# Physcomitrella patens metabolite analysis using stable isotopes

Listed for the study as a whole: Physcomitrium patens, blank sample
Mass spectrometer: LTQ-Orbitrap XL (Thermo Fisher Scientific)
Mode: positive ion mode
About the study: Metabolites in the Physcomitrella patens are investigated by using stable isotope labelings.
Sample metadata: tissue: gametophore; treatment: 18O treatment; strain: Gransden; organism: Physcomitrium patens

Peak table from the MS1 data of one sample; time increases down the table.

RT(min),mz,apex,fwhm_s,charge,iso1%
6.89,193.930,2.0e4,13,-,-
6.93,270.118,1.7e5,15,1,10
6.93,276.970,1.0e5,20,-,-
6.93,224.076,6.3e4,21,-,-
6.93,278.974,3.6e4,18,-,-
6.93,250.051,3.5e4,18,-,-
6.93,236.149,2.7e4,9,-,-
6.93,191.954,2.3e4,18,-,-
6.93,225.061,2.1e4,18,-,-
6.93,113.964,2.1e4,18,-,-
6.96,101.059,9.6e4,9,-,-
6.96,262.103,4.1e4,13,-,-
6.96,339.129,3.8e4,9,-,-
7.00,272.088,1.0e5,10,-,-
7.00,462.220,1.0e5,8,-,-
7.00,137.030,9.0e4,6,-,-
7.00,425.051,8.4e4,8,-,-
7.00,322.143,7.8e4,15,-,-
7.00,235.998,7.6e4,8,-,-
7.00,134.118,7.3e4,8,-,-
7.00,258.108,6.9e4,6,-,-
7.00,288.977,5.4e4,10,-,-
7.00,240.042,4.8e4,8,-,-
7.00,175.108,3.2e4,8,-,-
7.00,324.147,2.0e4,11,-,-
7.03,286.113,1.4e5,8,-,-
7.03,154.107,1.4e5,8,-,-
7.03,433.204,1.4e5,6,-,-
7.03,492.193,1.1e5,8,-,-
7.03,235.058,9.3e4,10,-,-
7.03,283.176,8.3e4,6,-,-
7.03,279.988,6.3e4,10,-,-
7.03,256.102,6.3e4,8,-,-
7.03,288.117,5.2e4,8,-,-
7.03,272.125,4.5e4,8,-,-
7.03,277.024,3.4e4,8,-,-
7.03,684.256,3.3e4,10,-,-
7.03,119.070,3.3e4,8,-,-
7.03,320.109,3.0e4,10,-,-
7.03,210.061,2.4e4,20,-,-
